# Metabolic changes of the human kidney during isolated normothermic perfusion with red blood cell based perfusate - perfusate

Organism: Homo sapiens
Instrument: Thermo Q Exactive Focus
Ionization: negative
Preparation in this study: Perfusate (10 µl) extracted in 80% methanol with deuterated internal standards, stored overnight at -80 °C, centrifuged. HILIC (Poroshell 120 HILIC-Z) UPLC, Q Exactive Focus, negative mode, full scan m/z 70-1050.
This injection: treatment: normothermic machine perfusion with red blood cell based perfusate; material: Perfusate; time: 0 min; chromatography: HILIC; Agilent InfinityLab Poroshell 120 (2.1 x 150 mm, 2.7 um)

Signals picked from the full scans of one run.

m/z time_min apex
167.057 11.55 1.2e5
272.883 11.55 4.7e4
252.924 11.55 3.6e4
210.910 11.55 3.5e4
175.946 11.55 3.2e4
446.014 11.55 3.1e4
254.913 11.56 1.7e5
274.872 11.56 1.6e5
178.951 11.56 9.4e4
162.041 11.56 8.1e4
216.928 11.56 6.0e4
292.924 11.56 4.8e4
192.911 11.56 4.8e4
371.084 11.56 4.0e4
314.880 11.56 3.7e4
270.878 11.56 3.6e4
176.936 11.57 2.0e5
246.950 11.57 6.5e4
189.004 11.57 3.8e4
272.876 11.57 3.3e4
197.895 11.57 1.3e5
238.918 11.57 7.4e4
258.877 11.57 5.0e4
203.916 11.57 4.6e4
288.949 11.57 4.4e4
259.022 11.57 3.1e4
178.972 11.58 2.3e5
159.077 11.58 3.7e4
154.015 11.58 3.7e4
198.893 11.58 3.4e4
389.050 11.58 8.5e4
181.900 11.58 6.3e4
228.004 11.58 4.0e4
158.962 11.58 3.6e4
234.933 11.59 1.4e5
314.889 11.59 1.3e5
314.899 11.59 1.2e5
386.039 11.59 9.2e4
350.049 11.59 4.1e4
291.108 11.60 4.2e4
370.910 11.60 1.2e5
541.053 11.60 4.1e4
111.947 11.61 3.6e4
125.900 11.61 4.6e4
124.040 11.62 5.7e4
123.902 11.63 1.0e5
115.004 11.63 8.4e4
119.001 11.63 4.0e4
294.915 11.64 1.6e5
470.879 11.64 7.1e4
112.955 11.64 3.1e4
270.909 11.64 1.4e5
535.073 11.64 4.2e4
212.913 11.65 1.4e5
76.979 11.65 1.3e5
679.124 11.65 1.0e5
111.000 11.65 5.4e4
450.900 11.65 5.1e4
86.975 11.65 3.9e4
173.282 11.65 1.1e5
465.041 11.66 6.0e4
274.937 11.67 1.1e5
289.076 11.67 2.0e5
120.035 11.67 1.1e5
149.009 11.68 1.4e5
260.077 11.68 1.1e5
393.877 11.68 2.0e5
118.998 11.69 1.0e5
640.002 11.70 2.2e5
360.949 11.70 2.2e5
839.814 11.70 2.0e5
177.964 11.70 1.8e5
202.988 11.70 1.6e5
394.872 11.70 1.4e5
467.047 11.71 2.3e5
889.795 11.71 2.0e5
813.964 11.71 1.4e5
643.324 11.71 1.3e5
348.865 11.71 1.1e5
201.026 11.71 2.2e5
624.860 11.71 2.2e5
205.035 11.71 2.1e5
584.799 11.71 1.7e5
714.819 11.71 1.7e5
450.845 11.71 1.1e5
133.050 11.71 1.1e5
724.827 11.72 2.3e5
584.975 11.72 1.6e5
467.362 11.72 1.5e5
758.765 11.72 1.3e5
751.834 11.72 1.4e5
642.825 11.72 1.1e5
366.983 11.73 2.6e5
759.763 11.73 1.3e5
887.821 11.73 1.2e5
354.928 11.73 1.0e5
93.981 11.74 1.8e5
357.910 11.74 1.7e5
902.749 11.74 1.2e5
731.892 11.74 2.5e5
234.975 11.74 2.3e5
548.844 11.75 1.9e5
935.892 11.75 1.8e5
564.831 11.75 1.3e5
818.785 11.75 1.3e5
79.966 11.75 1.0e5
975.296 11.76 2.9e5
199.957 11.76 2.3e5
568.840 11.76 2.2e5
86.975 11.76 2.0e5
445.034 11.76 2.0e5
350.049 11.76 1.2e5
704.850 11.76 2.8e5
554.844 11.76 2.5e5
212.912 11.76 2.2e5
663.852 11.76 1.8e5
158.072 11.76 1.5e5
120.035 11.76 1.4e5
324.936 11.76 1.2e5
889.795 11.77 1.9e5
252.944 11.77 1.3e5
570.800 11.77 1.7e5
907.851 11.77 1.6e5
731.304 11.77 1.4e5
149.009 11.77 1.4e5
727.791 11.77 9.9e4
193.023 11.78 1.9e5
615.368 11.78 1.9e5
348.105 11.78 1.1e5
584.799 11.78 2.0e5
974.274 11.78 1.4e5
70.419 11.78 1.3e5
879.307 11.79 1.9e5
534.870 11.79 1.5e5
101.024 11.79 1.3e5
176.655 11.79 2.4e5
353.927 11.79 2.4e5
403.832 11.79 2.1e5
177.964 11.79 1.9e5
732.391 11.79 1.6e5
394.836 11.80 2.1e5
128.035 11.80 1.8e5
173.282 11.81 2.6e5
626.838 11.81 2.5e5
820.371 11.81 1.5e5
711.360 11.81 1.1e5
93.981 11.81 9.6e4
467.861 11.81 1.5e5
935.893 11.81 1.4e5
636.822 11.81 1.2e5
579.796 11.81 8.7e4
252.944 11.82 1.6e5
111.009 11.82 2.3e5
272.887 11.82 2.1e5
199.957 11.82 2.1e5
714.817 11.82 1.8e5
802.797 11.82 1.5e5
548.844 11.83 2.1e5
801.816 11.83 2.0e5
555.343 11.83 1.6e5
450.845 11.83 1.6e5
394.872 11.83 1.2e5
348.816 11.83 1.1e5
186.929 11.83 1.5e5
320.062 11.83 1.2e5
195.935 11.84 2.6e5
639.007 11.84 2.6e5
907.852 11.84 1.3e5
205.035 11.84 2.1e5
584.798 11.84 1.0e5
268.938 11.85 1.5e5
180.900 11.87 1.9e5
412.847 11.87 1.2e5
313.355 11.87 1.1e5
121.039 11.87 2.2e5
342.938 11.87 1.7e5
159.103 11.87 1.5e5
300.928 11.87 6.9e4
354.928 11.88 6.4e4
149.009 11.88 1.1e5
93.982 11.89 1.3e5
217.003 11.89 1.9e5
640.003 11.89 1.3e5
276.880 11.89 9.7e4
378.912 11.89 9.2e4
436.884 11.90 6.6e4
161.046 11.90 1.0e5
235.923 11.90 9.9e4
79.966 11.90 4.7e4
85.029 11.91 9.1e4
130.087 11.91 8.5e4
87.045 11.91 7.1e4
584.799 11.91 6.4e4
88.040 11.91 5.9e4
157.050 11.91 8.7e4
935.892 11.92 1.1e5
116.071 11.92 7.9e4
302.836 11.92 7.1e4
585.972 11.92 6.1e4
465.041 11.93 1.0e5
625.855 11.93 8.4e4
205.035 11.94 1.2e5
175.012 11.94 1.6e5
186.929 11.94 1.3e5
182.094 11.94 9.9e4
626.837 11.94 7.1e4
236.920 11.94 6.3e4
351.100 11.95 1.9e5
193.911 11.95 1.5e5
393.857 11.95 9.8e4
129.092 11.95 7.9e4
196.914 11.96 2.3e5
165.951 11.96 1.4e5
162.893 11.96 1.7e5
119.000 11.96 6.8e4
294.999 11.97 7.7e4
157.005 11.97 7.6e4
366.044 11.97 6.5e4
508.873 11.97 6.3e4
294.890 11.97 9.6e4
281.248 11.97 4.7e4
351.091 11.98 1.7e5
348.104 11.98 1.1e5
171.139 11.98 9.3e4
156.895 11.99 1.5e5
350.749 11.99 1.4e5
159.893 11.99 1.3e5
167.057 11.99 1.0e5
302.836 11.99 6.1e4
176.657 11.99 1.1e5
177.964 11.99 8.9e4
254.371 11.99 4.8e4
85.999 11.99 4.0e4
287.082 12.00 2.1e5
168.050 12.00 8.4e4
563.182 12.00 3.9e4
131.071 12.00 5.8e4
175.006 12.01 2.1e5
306.376 12.01 1.3e5
233.154 12.02 1.1e5
149.072 12.02 4.3e4
534.070 12.02 3.6e4
196.895 12.02 6.3e4
171.103 12.03 1.1e5
157.087 12.03 5.0e4
128.951 12.03 4.8e4
452.843 12.03 4.0e4
633.843 12.04 1.0e5
199.171 12.04 5.6e4
140.986 12.04 4.5e4
307.876 12.04 1.5e5
182.094 12.04 9.1e4
313.356 12.04 6.4e4
119.069 12.04 6.1e4
152.035 12.04 5.5e4
144.111 12.04 5.2e4
236.971 12.04 4.4e4
481.987 12.04 3.2e4
348.865 12.04 3.2e4
162.982 12.05 7.1e4
111.020 12.05 4.6e4
310.898 12.05 4.3e4
143.035 12.05 4.1e4
111.000 12.05 6.5e4
234.379 12.05 6.4e4
290.107 12.05 4.1e4
504.994 12.05 4.0e4
115.007 12.06 2.9e5
721.824 12.06 1.0e5
545.862 12.06 5.5e4
174.900 12.06 1.1e5
809.804 12.06 9.3e4
916.762 12.07 6.4e4
750.368 12.07 3.7e4
115.007 12.08 2.5e5
118.005 12.08 3.1e4
444.796 12.09 5.2e4
272.063 12.09 4.9e4
79.957 12.09 3.8e4
740.802 12.09 1.9e5
125.900 12.09 5.6e4
253.032 12.09 5.5e4
147.066 12.09 3.6e4
76.979 12.10 9.2e4
652.822 12.10 7.9e4
828.781 12.10 7.0e4
149.009 12.10 5.3e4
276.886 12.10 5.1e4
79.957 12.10 3.5e4
172.958 12.10 6.8e4
234.379 12.10 4.2e4
113.024 12.10 4.0e4
157.087 12.11 7.0e4
86.975 12.11 7.0e4
111.020 12.11 4.6e4
182.094 12.11 8.1e4
311.352 12.11 4.7e4
171.140 12.12 8.5e4
136.991 12.12 4.8e4
954.712 12.12 3.7e4
325.184 12.12 3.1e4
306.875 12.12 1.9e5
284.268 12.12 1.4e5
566.840 12.12 1.4e5
778.757 12.12 1.0e5
272.879 12.12 5.9e4
604.794 12.13 8.5e4
196.895 12.13 4.5e4
414.980 12.14 9.9e4
430.298 12.14 3.6e4
570.799 12.14 3.3e4
83.033 12.14 3.1e4
76.979 12.14 9.2e4
797.889 12.14 7.8e4
501.995 12.14 6.9e4
160.968 12.14 6.0e4
154.966 12.14 4.5e4
145.051 12.14 3.1e4
427.835 12.15 4.7e4
236.971 12.15 4.0e4
140.012 12.15 8.8e4
240.020 12.15 5.5e4
117.056 12.15 5.1e4
759.781 12.16 4.3e4
182.094 12.16 8.8e4
351.098 12.16 6.4e4
486.854 12.16 5.8e4
119.070 12.16 5.2e4
583.819 12.16 5.0e4
445.794 12.16 4.5e4
366.044 12.16 4.4e4
151.051 12.16 3.3e4
624.776 12.16 3.2e4
141.092 12.16 3.2e4
143.071 12.17 7.2e4
350.740 12.17 4.8e4
153.992 12.17 3.5e4
430.832 12.17 4.5e4
542.054 12.17 3.6e4
196.895 12.18 6.1e4
172.958 12.18 5.8e4
224.096 12.18 5.6e4
147.066 12.18 4.5e4
370.866 12.18 3.5e4
119.976 12.18 3.2e4
85.999 12.18 3.2e4
194.946 12.19 1.1e5
139.994 12.19 8.0e4
168.980 12.19 6.5e4
671.800 12.19 5.7e4
192.957 12.19 2.8e5
214.135 12.19 1.2e5
187.107 12.19 7.8e4
621.930 12.19 6.8e4
176.655 12.19 6.5e4
173.281 12.19 6.5e4
290.934 12.19 4.8e4
476.858 12.19 4.4e4
288.083 12.19 3.8e4
214.916 12.20 2.2e5
276.972 12.20 9.4e4
172.958 12.20 5.9e4
160.893 12.20 3.4e4
241.012 12.20 9.1e4
597.974 12.20 4.9e4
273.937 12.21 1.4e5
466.787 12.21 8.9e4
675.960 12.21 7.8e4
258.918 12.21 7.8e4
196.926 12.21 7.4e4
342.316 12.21 7.2e4
501.001 12.21 6.1e4
343.820 12.21 5.5e4
678.706 12.21 5.0e4
119.070 12.21 4.8e4
96.977 12.21 4.7e4
465.068 12.21 4.4e4
294.894 12.21 3.9e4
151.040 12.21 3.6e4
143.035 12.21 3.5e4
399.837 12.21 3.1e4
348.845 12.22 1.3e5
309.900 12.22 6.1e4
125.900 12.22 4.9e4
115.007 12.22 2.8e5
640.752 12.22 1.3e5
346.856 12.22 1.3e5
445.079 12.22 8.4e4
481.987 12.22 7.9e4
386.034 12.22 6.8e4
248.889 12.22 5.9e4
562.765 12.22 4.9e4
452.937 12.22 3.5e4
642.750 12.22 3.4e4
312.869 12.23 1.4e5
159.992 12.23 1.3e5
256.966 12.23 6.2e4
344.818 12.23 5.5e4
430.298 12.23 4.5e4
221.104 12.23 4.4e4
